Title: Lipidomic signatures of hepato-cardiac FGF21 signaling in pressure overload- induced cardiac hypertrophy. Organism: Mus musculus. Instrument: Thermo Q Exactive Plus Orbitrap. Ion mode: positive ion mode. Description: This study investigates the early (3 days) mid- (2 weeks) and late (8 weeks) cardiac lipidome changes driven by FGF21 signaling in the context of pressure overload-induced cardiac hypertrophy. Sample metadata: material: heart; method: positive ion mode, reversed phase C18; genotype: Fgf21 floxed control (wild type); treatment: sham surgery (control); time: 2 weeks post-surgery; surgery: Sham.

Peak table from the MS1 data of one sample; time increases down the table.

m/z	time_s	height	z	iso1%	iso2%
474.4147	60	2.4e5	-	-	-
397.2918	60	2.3e5	-	-	-
542.4260	60	1.7e5	-	-	-
420.3674	60	1.5e5	-	-	-
277.2156	60	1.5e5	-	-	-
460.3989	60	1.4e5	-	-	-
446.3832	60	1.0e5	-	-	-
370.3309	60	8.4e4	-	-	-
722.5043	62	1.5e6	-	-	-
352.3048	62	4.4e5	-	-	-
356.2789	62	3.6e5	-	-	-
380.3362	62	3.1e5	-	-	-
384.3100	62	2.5e5	-	-	-
498.3998	62	1.8e5	-	-	-
228.2681	62	8.9e4	-	-	-
442.3520	64	1.8e6	1	26	-
340.3198	64	5.4e5	-	-	-
528.3079	64	3.5e5	-	-	-
386.3258	64	2.9e5	-	-	-
448.2899	64	2.5e5	-	-	-
505.0770	64	2.0e5	-	-	-
372.3463	64	1.9e5	-	-	-
1008.1438	64	1.8e5	2	113	-
339.2882	64	1.2e5	-	-	-
490.3369	64	7.1e4	-	-	-
478.2924	65	6.3e5	1	24	-
482.3235	65	5.4e5	-	-	-
303.2313	65	5.2e5	-	-	-
672.4318	65	4.2e5	3	139	-
390.3359	65	3.1e5	-	-	-
485.3555	65	2.8e5	-	-	-
384.3464	65	1.7e5	-	-	-
410.3469	65	1.2e5	-	-	-
399.3936	65	1.1e5	-	-	-
546.3558	67	9.5e5	1	29	6
530.4051	67	8.6e5	-	-	-
736.4840	67	5.3e5	-	-	-
258.2787	67	3.7e5	-	-	-
574.4310	67	3.2e5	-	-	-
468.3682	67	1.8e5	-	-	-
